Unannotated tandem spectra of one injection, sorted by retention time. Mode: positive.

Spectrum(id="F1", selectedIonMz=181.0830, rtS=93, m_z=[96.055,97.969,98.959,98.971,100.932,101.953,107.049,108.055,110.068,113.964,135.046,135.067,137.084,138.067,139.001,139.041,141.959,145.028,153.055,163.038,163.061,164.041], intensity=[0.052,1.000,0.085,0.084,0.066,0.058,0.047,0.051,0.062,0.125,0.110,0.118,0.168,0.193,0.110,0.055,0.458,0.056,0.064,0.342,0.391,0.060])

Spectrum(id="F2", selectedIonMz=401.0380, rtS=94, m_z=[139.038,139.046,197.068,202.884,213.001,220.951,221.963,250.106,276.009,303.998,304.799,317.989,323.971,330.993,331.987,331.998,333.000,334.997,343.001,359.000,359.993,361.000], intensity=[0.112,0.036,0.037,0.036,0.037,0.049,0.121,0.041,0.047,0.063,0.040,0.046,0.057,0.128,0.055,0.093,0.055,0.037,0.036,0.039,1.000,0.362])

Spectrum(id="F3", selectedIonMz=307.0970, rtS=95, m_z=[123.045,127.040,133.027,139.040,140.043,151.039,153.054,163.039,164.045,169.050,181.050,182.055,195.066,223.060,230.912,243.167,247.059,289.070], intensity=[0.016,0.011,0.011,1.000,0.103,0.052,0.015,0.089,0.012,0.050,0.104,0.014,0.023,0.038,0.020,0.012,0.020,0.019])

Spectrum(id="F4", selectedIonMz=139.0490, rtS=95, m_z=[60.988,65.040,67.057,67.994,76.998,80.944,86.004,92.067,93.036,96.065,96.962,97.968,97.995,98.962,98.985,100.956,102.014,110.073,111.045,121.031,121.077,121.970], intensity=[0.146,0.061,0.066,0.048,0.160,0.115,0.204,0.069,0.167,0.084,0.108,0.135,0.112,0.922,0.296,0.308,1.000,0.071,0.188,0.303,0.086,0.066])

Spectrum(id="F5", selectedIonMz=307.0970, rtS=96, m_z=[123.043,133.030,139.040,139.098,140.042,150.976,151.040,163.040,167.038,168.918,169.048,179.035,181.051,182.050,195.067,207.946,223.055,223.072,230.914,247.058,249.873,289.069], intensity=[0.023,0.022,1.000,0.018,0.159,0.012,0.059,0.127,0.011,0.025,0.039,0.016,0.149,0.012,0.026,0.014,0.013,0.020,0.082,0.039,0.019,0.018])

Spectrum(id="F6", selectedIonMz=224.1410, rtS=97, m_z=[58.064,60.082,62.017,77.041,79.053,91.055,93.070,94.075,97.969,101.950,121.067,122.071,137.966,141.932,141.957,142.961,142.975,150.953,165.055,166.060,182.956,182.982], intensity=[0.036,0.023,0.020,0.019,0.082,0.026,0.333,0.028,0.106,0.055,0.274,0.033,0.034,0.025,0.062,0.018,0.031,0.019,1.000,0.117,0.031,0.019])

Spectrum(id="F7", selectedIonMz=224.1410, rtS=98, m_z=[58.065,77.038,79.055,93.070,94.073,97.970,101.950,113.966,119.049,121.066,122.069,125.096,137.964,141.933,141.959,154.051,160.063,165.055,165.910,166.058,167.915,182.966], intensity=[0.033,0.021,0.074,0.280,0.028,0.082,0.032,0.040,0.038,0.308,0.038,0.018,0.024,0.029,0.029,0.028,0.021,1.000,0.019,0.109,0.018,0.040])

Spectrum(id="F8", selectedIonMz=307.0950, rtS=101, m_z=[114.087,139.040,140.040,140.075,141.045,154.088,163.039,168.917,181.049,196.938,215.144,221.984,223.987,228.923,230.902,230.920,233.040,243.167,247.071,249.864,249.873,263.061], intensity=[0.066,1.000,0.037,0.044,0.035,0.046,0.119,0.099,0.194,0.037,0.065,0.037,0.039,0.036,0.079,0.088,0.070,0.065,0.032,0.039,0.092,0.046])

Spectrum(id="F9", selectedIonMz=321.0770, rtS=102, m_z=[125.023,139.039,140.042,149.026,151.040,153.020,155.035,167.037,181.049,183.028,215.036,229.049,231.065,233.043,247.063,257.043,259.061,269.045,275.054,303.049,304.054,305.066], intensity=[0.121,1.000,0.054,0.042,0.137,0.041,0.065,0.038,0.037,0.228,0.033,0.080,0.032,0.058,0.071,0.111,0.031,0.035,0.170,0.182,0.045,0.103])

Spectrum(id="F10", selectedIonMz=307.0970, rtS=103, m_z=[139.040,140.032,140.044,151.035,151.048,153.021,158.087,163.039,168.920,181.050,205.051,219.017,221.037,230.917,232.021,232.904,247.969,249.049,249.873,253.037,277.123,289.067], intensity=[1.000,0.048,0.112,0.039,0.049,0.039,0.039,0.089,0.042,0.088,0.047,0.051,0.058,0.198,0.041,0.036,0.039,0.042,0.051,0.048,0.036,0.041])

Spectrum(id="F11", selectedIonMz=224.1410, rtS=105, m_z=[58.066,60.080,79.056,91.055,93.070,94.074,97.970,98.966,99.969,101.952,119.051,121.064,122.067,137.965,141.960,165.055,166.055,167.055,182.959,182.972,208.062,209.044], intensity=[0.035,0.021,0.130,0.017,0.344,0.035,0.101,0.024,0.019,0.058,0.029,0.289,0.038,0.039,0.078,1.000,0.312,0.044,0.044,0.029,0.027,0.037])

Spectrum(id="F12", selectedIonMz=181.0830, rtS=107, m_z=[84.962,95.976,96.056,96.972,97.969,98.961,98.973,99.967,100.932,100.957,101.956,113.964,124.051,125.055,126.034,133.078,135.092,138.998,141.959,163.039,165.020,167.035], intensity=[0.021,0.057,0.021,0.024,1.000,0.035,0.069,0.027,0.079,0.035,0.022,0.082,0.292,0.041,0.052,0.021,0.046,0.036,0.366,0.037,0.032,0.025])

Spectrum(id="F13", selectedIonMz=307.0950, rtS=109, m_z=[97.027,127.039,139.039,140.043,147.044,151.037,153.019,163.038,165.054,180.957,181.046,205.052,221.987,222.990,224.949,229.049,230.920,247.063,249.041,265.975,275.053,289.069], intensity=[0.050,0.050,1.000,0.098,0.050,0.135,0.075,0.109,0.049,0.109,0.142,0.065,0.298,0.084,0.054,0.137,0.064,0.110,0.114,0.177,0.060,0.060])

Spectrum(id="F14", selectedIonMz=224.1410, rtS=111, m_z=[58.066,79.055,91.051,93.070,94.074,97.969,101.951,113.962,119.050,121.066,122.068,137.967,138.966,138.975,141.960,165.019,165.056,165.109,165.911,166.059,182.963,195.078], intensity=[0.028,0.051,0.023,0.278,0.018,0.123,0.079,0.041,0.020,0.243,0.034,0.029,0.017,0.035,0.123,0.039,1.000,0.031,0.019,0.133,0.024,0.018])

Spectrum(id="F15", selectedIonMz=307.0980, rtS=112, m_z=[123.043,139.039,139.072,140.043,147.041,151.039,163.040,169.051,180.957,181.050,182.052,195.068,205.050,221.985,223.054,224.948,228.929,230.899,230.918,247.055,265.970,307.095], intensity=[0.041,1.000,0.014,0.120,0.017,0.061,0.110,0.047,0.018,0.075,0.014,0.032,0.013,0.024,0.013,0.012,0.013,0.013,0.031,0.021,0.020,0.029])

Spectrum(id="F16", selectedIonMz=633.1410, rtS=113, m_z=[139.038,153.018,181.045,233.047,267.050,268.051,277.032,295.044,296.053,313.055,313.107,314.058,315.061,329.061,445.077,463.084,465.082,466.085,467.090,481.077,482.082,615.103], intensity=[0.031,0.035,0.013,0.010,0.066,0.017,0.045,0.107,0.019,1.000,0.013,0.179,0.022,0.053,0.025,0.098,0.096,0.021,0.011,0.116,0.022,0.013])

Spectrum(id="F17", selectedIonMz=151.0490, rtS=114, m_z=[67.054,70.942,70.958,72.937,77.039,79.055,95.050,96.052,97.063,105.034,107.049,111.969,111.985,113.964,123.045,124.047,125.037,125.061,131.971,133.029,134.030,135.044], intensity=[0.025,0.024,0.016,0.335,0.042,0.027,0.086,0.019,0.018,0.060,0.072,0.050,0.026,0.729,1.000,0.105,0.014,0.087,0.017,0.465,0.047,0.122])

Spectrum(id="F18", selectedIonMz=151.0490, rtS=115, m_z=[69.033,70.941,70.958,71.953,72.937,77.038,79.055,95.049,105.034,107.049,111.969,111.984,112.982,113.964,123.044,124.043,125.025,125.061,131.971,133.029,134.031,135.046], intensity=[0.030,0.027,0.024,0.023,0.406,0.065,0.016,0.070,0.019,0.036,0.081,0.040,0.014,1.000,0.712,0.025,0.029,0.033,0.013,0.361,0.021,0.052])

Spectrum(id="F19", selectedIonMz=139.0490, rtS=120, m_z=[60.985,65.038,67.016,69.000,80.972,83.048,86.005,93.031,93.945,95.050,96.962,98.961,98.985,99.962,100.958,102.014,111.045,120.047,121.030,121.973,126.032,130.979], intensity=[0.145,0.091,0.044,0.049,0.061,0.042,0.060,0.132,0.038,0.067,0.043,0.771,0.454,0.073,0.354,1.000,0.271,0.079,0.182,0.108,0.261,0.050])

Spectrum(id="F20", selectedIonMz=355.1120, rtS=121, m_z=[89.036,103.075,107.051,117.034,123.047,135.042,139.039,145.028,153.019,163.039,164.042,165.044,193.049,200.016,231.068,235.052,257.041,289.077,315.997,338.090,339.047,340.059], intensity=[0.070,0.039,0.030,0.053,0.048,0.115,0.040,0.069,0.048,1.000,0.109,0.031,0.096,0.026,0.025,0.030,0.042,0.031,0.030,0.071,0.023,0.025])

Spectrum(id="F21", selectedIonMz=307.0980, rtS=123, m_z=[95.049,121.035,123.046,139.040,140.043,141.040,147.044,151.040,163.038,168.918,169.049,180.958,181.052,185.954,195.070,205.049,221.985,223.062,230.915,265.976,289.069], intensity=[0.019,0.013,0.018,1.000,0.055,0.014,0.051,0.097,0.121,0.014,0.044,0.013,0.113,0.010,0.040,0.017,0.013,0.026,0.025,0.023,0.031])

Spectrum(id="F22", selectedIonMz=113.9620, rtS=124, m_z=[59.070,65.037,72.044,72.939,73.937,74.061,74.098,75.028,77.040,89.036,91.005,97.943,113.965], intensity=[0.095,0.099,0.301,0.160,0.118,0.088,0.076,0.080,0.595,0.282,0.110,0.110,1.000])

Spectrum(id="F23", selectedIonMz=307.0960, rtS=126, m_z=[112.075,139.039,140.044,147.047,150.952,151.042,153.059,157.079,158.061,163.033,163.042,166.084,169.043,181.050,182.052,195.936,221.980,223.063,224.946,228.062,230.917,247.062], intensity=[0.076,1.000,0.153,0.024,0.028,0.083,0.021,0.024,0.050,0.022,0.075,0.119,0.051,0.133,0.029,0.025,0.026,0.040,0.023,0.025,0.033,0.032])

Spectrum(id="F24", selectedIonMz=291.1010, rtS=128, m_z=[95.049,119.051,123.044,124.050,127.038,139.039,140.042,147.045,151.036,163.039,165.055,165.969,167.035,169.046,189.056,207.065,208.063,212.934,233.044,247.060,249.076,275.057], intensity=[0.019,0.023,0.308,0.030,0.021,1.000,0.101,0.097,0.021,0.034,0.136,0.028,0.047,0.019,0.030,0.125,0.020,0.019,0.042,0.026,0.058,0.033])

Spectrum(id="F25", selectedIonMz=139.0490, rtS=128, m_z=[56.964,60.986,80.946,80.976,83.050,86.005,97.063,97.968,97.996,98.961,98.985,100.957,102.014,106.996,110.070,111.044,115.051,116.972,120.024,121.031,121.967,121.977], intensity=[0.058,0.131,0.069,0.142,0.060,0.116,0.064,0.064,0.045,0.685,0.340,0.305,1.000,0.052,0.186,0.130,0.066,0.043,0.138,0.095,0.041,0.085])

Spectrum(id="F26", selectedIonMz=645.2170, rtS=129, m_z=[148.060,153.021,158.082,175.108,176.111,195.088,196.093,301.070,301.952,319.082,320.086,471.093,472.096,473.105], intensity=[0.011,0.011,0.051,1.000,0.086,0.370,0.043,0.079,0.012,0.200,0.031,0.191,0.054,0.010])

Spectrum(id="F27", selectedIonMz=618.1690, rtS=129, m_z=[139.038,148.061,151.038,153.019,163.039,195.090,196.089,259.058,263.056,301.071,302.071,315.054,319.081,320.084,321.055,322.058,465.100,471.094,472.096,473.099,477.152,485.068], intensity=[0.158,0.052,0.130,0.140,0.203,0.106,0.043,0.042,0.038,1.000,0.243,0.037,0.701,0.143,0.070,0.039,0.044,0.795,0.214,0.061,0.038,0.037])

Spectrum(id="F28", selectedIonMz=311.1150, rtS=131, m_z=[151.037,156.891,158.993,193.072,194.080,195.081,214.064,223.063,233.030,234.993,249.008,249.030,250.022,251.023,251.950,251.990,252.029,265.049,267.015,294.005,295.011,296.056], intensity=[0.027,0.026,0.025,0.052,1.000,0.260,0.075,0.030,0.052,0.047,0.105,0.037,0.032,0.327,0.025,0.029,0.060,0.043,0.039,0.026,0.061,0.024])

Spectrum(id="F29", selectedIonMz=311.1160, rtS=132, m_z=[109.060,150.955,179.942,189.094,193.076,194.081,195.084,195.938,209.962,230.007,230.967,232.044,233.040,249.005,251.022,251.998,265.052,267.053,273.145,283.044,295.010,296.102], intensity=[0.029,0.025,0.022,0.029,0.031,1.000,0.203,0.041,0.024,0.024,0.031,0.029,0.031,0.028,0.125,0.063,0.054,0.023,0.027,0.029,0.036,0.023])

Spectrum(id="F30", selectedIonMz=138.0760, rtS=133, m_z=[69.045,83.061,93.035,94.029,96.962,97.039,97.971,98.961,98.984,100.957,109.039,110.071,111.041,111.054,111.076,112.041,120.048,121.032,121.976,122.025,123.028,123.044], intensity=[0.192,0.290,0.024,0.204,0.038,0.048,0.021,0.216,0.048,0.062,0.114,1.000,0.020,0.099,0.086,0.058,0.034,0.052,0.021,0.410,0.030,0.218])

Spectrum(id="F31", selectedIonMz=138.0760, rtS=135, m_z=[56.964,65.039,69.046,80.945,80.973,83.061,94.032,96.960,97.041,97.973,98.962,98.987,100.958,109.041,110.071,111.048,111.074,120.046,122.024,122.040,122.062,123.043], intensity=[0.039,0.045,0.094,0.058,0.046,0.329,0.114,0.088,0.036,0.041,0.559,0.208,0.107,0.125,1.000,0.100,0.041,0.077,0.235,0.038,0.048,0.166])

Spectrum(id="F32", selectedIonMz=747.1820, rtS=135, m_z=[123.044,127.038,139.040,151.039,247.059,263.054,271.059,275.055,277.072,287.057,288.059,289.072,301.070,305.067,306.069,317.065,409.090,425.088,427.101,443.097,579.111,595.111], intensity=[0.221,0.271,0.538,0.337,0.393,0.222,0.155,0.421,0.216,0.899,0.170,1.000,0.275,0.965,0.208,0.308,0.430,0.513,0.298,0.458,0.233,0.153])

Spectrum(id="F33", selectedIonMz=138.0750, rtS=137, m_z=[67.995,69.045,79.950,80.947,80.974,83.061,95.009,95.019,95.052,96.960,98.962,98.985,100.955,107.001,109.039,110.072,111.044,111.056,111.074,121.030,121.971,123.045], intensity=[0.051,0.272,0.047,0.142,0.110,0.202,0.050,0.050,0.054,0.104,1.000,0.645,0.125,0.049,0.074,0.736,0.186,0.072,0.068,0.211,0.113,0.098])

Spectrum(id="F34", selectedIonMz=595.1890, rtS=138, m_z=[325.069,337.070,355.081,379.080,409.091,421.092,427.102,439.102,457.113,458.117,475.122,481.112,499.124,511.123,523.124,529.135,541.133,542.138,559.144,560.146,577.155,578.158], intensity=[0.107,0.093,0.176,0.221,0.306,0.176,0.324,0.268,1.000,0.269,0.318,0.232,0.241,0.231,0.235,0.130,0.325,0.090,0.353,0.113,0.299,0.104])

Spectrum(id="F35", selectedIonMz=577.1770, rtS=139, m_z=[127.038,139.039,147.046,287.060,289.072,313.071,337.074,367.080,379.080,397.090,409.092,415.102,425.086,427.103,433.115,434.117,457.118,481.115,485.111,499.120,541.133,559.142], intensity=[0.075,0.094,0.064,0.060,0.097,0.140,0.123,0.169,0.099,0.078,0.089,0.247,0.116,0.155,1.000,0.192,0.132,0.072,0.078,0.082,0.074,0.115])

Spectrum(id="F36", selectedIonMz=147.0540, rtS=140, m_z=[65.038,91.055,92.058,119.050,120.053], intensity=[0.011,0.379,0.032,1.000,0.089])

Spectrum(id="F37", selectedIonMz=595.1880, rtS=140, m_z=[139.040,147.044,341.981,342.985,344.969,361.975,362.973,367.961,368.969,379.079,385.973,409.094,415.104,433.114,439.099,457.114,475.120,511.127,512.000,513.011,541.133,559.135], intensity=[0.358,0.406,0.474,0.306,0.451,0.626,0.286,0.632,0.429,0.484,0.748,0.391,0.333,0.769,0.325,1.000,0.396,0.308,0.605,0.667,0.547,0.303])

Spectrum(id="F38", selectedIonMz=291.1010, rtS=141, m_z=[119.050,123.045,124.048,139.040,139.072,140.043,147.044,148.048,151.040,161.060,163.040,165.055,166.060,169.049,179.072,181.050,189.055,207.066,208.069,231.066,249.076,273.076], intensity=[0.017,0.455,0.043,1.000,0.014,0.101,0.159,0.020,0.034,0.023,0.026,0.236,0.024,0.030,0.021,0.019,0.015,0.157,0.018,0.016,0.026,0.033])

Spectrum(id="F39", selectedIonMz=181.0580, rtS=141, m_z=[84.961,95.973,97.969,98.962,98.974,100.933,100.958,113.964,114.971,123.077,135.044,135.093,139.041,139.987,140.959,141.959,151.039,153.054,163.038,163.059,163.084,165.017], intensity=[0.016,0.055,1.000,0.125,0.053,0.077,0.038,0.091,0.021,0.016,0.028,0.028,0.049,0.022,0.035,0.385,0.017,0.028,0.019,0.023,0.030,0.043])

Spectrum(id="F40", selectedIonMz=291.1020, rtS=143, m_z=[119.050,123.045,123.077,124.048,139.040,139.074,140.043,147.045,148.048,151.039,161.060,163.040,165.055,166.058,169.050,179.070,181.050,189.055,207.065,208.069,249.076,273.076], intensity=[0.018,0.448,0.017,0.035,1.000,0.051,0.083,0.155,0.017,0.030,0.023,0.025,0.212,0.022,0.028,0.023,0.015,0.013,0.151,0.019,0.029,0.027])

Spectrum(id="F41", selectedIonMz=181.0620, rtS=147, m_z=[56.941,74.951,77.039,84.959,95.975,96.971,97.969,98.961,98.970,100.932,100.957,101.953,113.963,123.083,135.044,140.960,141.960,162.022,163.038,165.017,166.047,181.060], intensity=[0.022,0.025,0.020,0.035,0.068,0.020,1.000,0.089,0.066,0.078,0.037,0.020,0.093,0.017,0.020,0.018,0.419,0.019,0.028,0.107,0.056,0.186])

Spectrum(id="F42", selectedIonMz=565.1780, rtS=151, m_z=[325.071,379.081,391.081,409.092,410.095,427.102,428.106,445.110,457.111,469.113,475.116,481.113,482.115,493.113,499.124,500.126,511.124,512.127,529.134,530.138,547.145,548.148], intensity=[0.104,0.255,0.168,0.682,0.164,1.000,0.252,0.163,0.163,0.107,0.146,0.327,0.093,0.161,0.318,0.096,0.699,0.207,0.516,0.168,0.360,0.103])

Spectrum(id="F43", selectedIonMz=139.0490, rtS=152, m_z=[65.039,80.945,83.049,93.034,96.960,97.969,97.996,98.961,98.984,99.962,100.957,102.014,111.042,116.973,120.025,121.029,122.033,125.023], intensity=[0.081,0.056,0.089,0.064,0.055,0.050,0.083,0.791,0.348,0.054,0.398,1.000,0.223,0.073,0.040,0.473,0.041,0.040])

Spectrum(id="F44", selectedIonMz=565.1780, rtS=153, m_z=[325.072,379.082,391.081,409.091,410.095,427.101,428.104,433.093,445.109,457.109,475.116,481.112,482.114,493.112,499.123,500.127,511.123,512.127,529.134,530.137,547.145,548.147], intensity=[0.090,0.267,0.188,0.664,0.196,1.000,0.242,0.096,0.146,0.134,0.146,0.353,0.098,0.148,0.291,0.093,0.748,0.196,0.508,0.160,0.336,0.099])

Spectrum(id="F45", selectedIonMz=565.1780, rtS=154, m_z=[325.071,379.080,391.078,397.091,409.091,410.096,415.102,427.102,428.105,439.100,445.109,451.101,457.112,469.112,481.114,493.113,499.123,511.123,512.126,529.134,530.135,547.145], intensity=[0.165,0.498,0.168,0.466,0.771,0.206,0.243,0.932,0.229,0.206,0.458,0.289,0.391,0.531,0.538,0.373,0.513,1.000,0.277,0.788,0.244,0.589])

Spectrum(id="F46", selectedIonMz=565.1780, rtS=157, m_z=[379.081,397.092,398.094,409.093,415.103,421.093,427.103,439.102,445.114,451.103,457.114,458.115,469.112,481.112,493.113,499.125,511.125,512.129,529.135,530.138,547.145,548.146], intensity=[0.559,0.668,0.205,0.652,0.221,0.281,0.803,0.278,0.661,0.430,0.849,0.227,0.669,0.534,0.479,0.510,0.920,0.209,1.000,0.348,0.808,0.337])

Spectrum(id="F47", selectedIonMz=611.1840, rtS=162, m_z=[52.922,139.038,153.018,161.097,175.105,250.106,263.059,263.105,287.053,289.070,303.051,304.050,317.068,319.051,395.084,414.168,426.095,433.140,481.099,519.024,570.167,593.128], intensity=[0.061,0.107,0.076,0.048,0.146,0.058,0.056,0.050,0.064,0.049,1.000,0.167,0.050,0.116,0.056,0.059,0.055,0.060,0.061,0.063,0.049,0.052])

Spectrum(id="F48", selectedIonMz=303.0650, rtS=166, m_z=[127.043,139.039,140.044,153.024,167.034,168.038,179.035,181.045,188.092,192.958,204.960,210.970,217.051,220.949,221.982,222.965,222.988,223.941,226.100,256.104,286.118,289.075], intensity=[0.031,0.385,0.030,0.046,1.000,0.116,0.049,0.033,0.036,0.071,0.059,0.031,0.036,0.065,0.034,0.083,0.105,0.043,0.032,0.049,0.067,0.031])

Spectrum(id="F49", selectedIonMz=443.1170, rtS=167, m_z=[123.046,125.025,139.040,153.016,186.151,214.144,219.029,287.048,317.976,337.064,337.079,342.993,355.079,356.089,361.000,371.093,379.085,391.085,405.075,409.091,410.094,427.103], intensity=[0.228,0.078,0.503,0.157,0.164,0.081,0.087,0.136,0.103,0.108,0.153,0.199,0.225,0.120,1.000,0.079,0.244,0.277,0.121,0.392,0.114,0.471])

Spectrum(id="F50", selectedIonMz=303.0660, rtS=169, m_z=[111.007,123.045,139.040,147.045,151.040,153.018,153.054,154.023,161.025,163.041,165.018,177.050,179.034,180.040,181.044,203.033,221.991,229.049,257.045,269.041,287.056,288.059], intensity=[0.035,0.029,0.147,0.031,0.085,0.398,0.043,0.024,0.058,0.041,0.032,0.032,1.000,0.103,0.031,0.150,0.025,0.032,0.027,0.045,0.196,0.034])

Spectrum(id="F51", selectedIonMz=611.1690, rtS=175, m_z=[85.026,123.043,129.055,139.037,147.046,153.016,205.095,262.113,289.066,292.066,303.050,304.054,305.060,309.083,355.085,400.122,404.004,464.125,467.080,467.128,496.013,611.167], intensity=[0.048,0.056,0.047,0.171,0.068,0.069,0.047,0.098,0.116,0.037,1.000,0.219,0.061,0.057,0.072,0.039,0.066,0.044,0.056,0.037,0.118,0.049])

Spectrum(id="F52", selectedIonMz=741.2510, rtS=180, m_z=[85.027,129.055,139.040,147.048,147.069,153.022,163.061,239.094,287.055,288.058,289.072,303.052,425.087,433.116,434.114,435.063,441.083,449.106,451.123,453.081,511.082,575.120], intensity=[0.055,0.089,0.020,0.018,0.022,0.024,0.054,0.016,1.000,0.157,0.018,0.045,0.059,0.018,0.017,0.016,0.106,0.077,0.015,0.019,0.015,0.037])

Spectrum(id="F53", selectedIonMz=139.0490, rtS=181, m_z=[68.994,69.003,69.042,79.019,80.974,83.061,86.006,96.961,97.971,98.961,98.984,99.957,100.956,102.013,106.967,108.959,110.072,111.045,120.025,120.041,121.036,121.977], intensity=[0.066,0.084,0.060,0.052,0.196,0.088,0.140,0.129,0.091,1.000,0.523,0.093,0.396,0.727,0.067,0.067,0.053,0.250,0.086,0.069,0.093,0.128])

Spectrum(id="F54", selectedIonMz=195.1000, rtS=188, m_z=[71.951,72.937,95.085,99.081,107.087,110.072,111.073,113.940,113.964,114.968,121.096,125.098,135.044,136.048,138.068,139.071,155.976,165.089,166.091,177.164], intensity=[0.019,0.161,0.028,0.018,0.019,0.048,0.015,0.020,0.452,0.018,0.019,0.023,0.066,0.028,1.000,0.081,0.032,0.781,0.070,0.063])

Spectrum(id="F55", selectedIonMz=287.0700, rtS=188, m_z=[119.049,123.047,139.038,151.073,152.071,160.988,163.038,165.051,165.063,165.089,185.057,185.992,195.077,195.098,209.096,222.068,227.106,227.127,231.067,241.052,249.045,255.103], intensity=[0.102,0.056,0.521,0.715,0.051,0.081,0.106,0.059,0.063,1.000,0.057,0.064,0.081,0.631,0.061,0.054,0.182,0.073,0.118,0.058,0.099,0.132])

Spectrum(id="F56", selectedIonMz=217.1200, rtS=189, m_z=[55.054,83.050,83.086,85.065,87.044,89.024,89.060,101.060,111.045,111.079,112.048,113.060,127.076,129.055,155.071,155.105,156.075,157.076,173.081,174.085,199.097,200.103], intensity=[0.014,0.083,0.017,0.020,0.017,0.023,0.040,0.081,0.516,0.017,0.038,0.020,0.059,0.032,1.000,0.013,0.094,0.011,0.657,0.062,0.074,0.011])

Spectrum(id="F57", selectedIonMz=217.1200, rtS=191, m_z=[83.049,85.065,89.024,89.060,101.060,111.045,112.048,127.075,129.055,134.956,136.931,155.071,156.074,157.072,159.081,173.081,174.083,175.077,177.092,189.091,199.096,201.090], intensity=[0.081,0.020,0.028,0.035,0.075,0.513,0.039,0.056,0.045,0.022,0.098,1.000,0.075,0.028,0.021,0.651,0.079,0.027,0.475,0.068,0.069,0.028])

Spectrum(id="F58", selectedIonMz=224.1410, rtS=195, m_z=[58.065,60.080,79.055,83.050,91.057,93.070,94.076,97.968,98.968,101.950,113.964,119.051,121.065,122.070,137.964,141.960,158.998,163.072,165.056,165.100,166.058,182.962], intensity=[0.053,0.021,0.066,0.017,0.019,0.320,0.022,0.161,0.021,0.112,0.024,0.029,0.303,0.028,0.018,0.062,0.019,0.143,1.000,0.018,0.103,0.025])

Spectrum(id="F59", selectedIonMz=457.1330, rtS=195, m_z=[123.045,124.047,139.040,140.044,147.046,151.038,152.043,163.039,167.034,168.038,231.065,255.063,273.075,274.077,291.085], intensity=[1.000,0.082,0.727,0.062,0.021,0.127,0.017,0.010,0.521,0.050,0.013,0.013,0.136,0.027,0.038])

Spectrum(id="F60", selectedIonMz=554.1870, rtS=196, m_z=[153.019,177.056,205.051,206.055,250.108,250.151,251.112,252.113,262.108,263.112,274.106,339.088,384.146,385.147,402.152], intensity=[0.014,0.016,0.107,0.021,1.000,0.013,0.162,0.015,0.159,0.022,0.010,0.013,0.151,0.034,0.014])

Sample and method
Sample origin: Camellia sinensis
Sample: material: green tea
Title: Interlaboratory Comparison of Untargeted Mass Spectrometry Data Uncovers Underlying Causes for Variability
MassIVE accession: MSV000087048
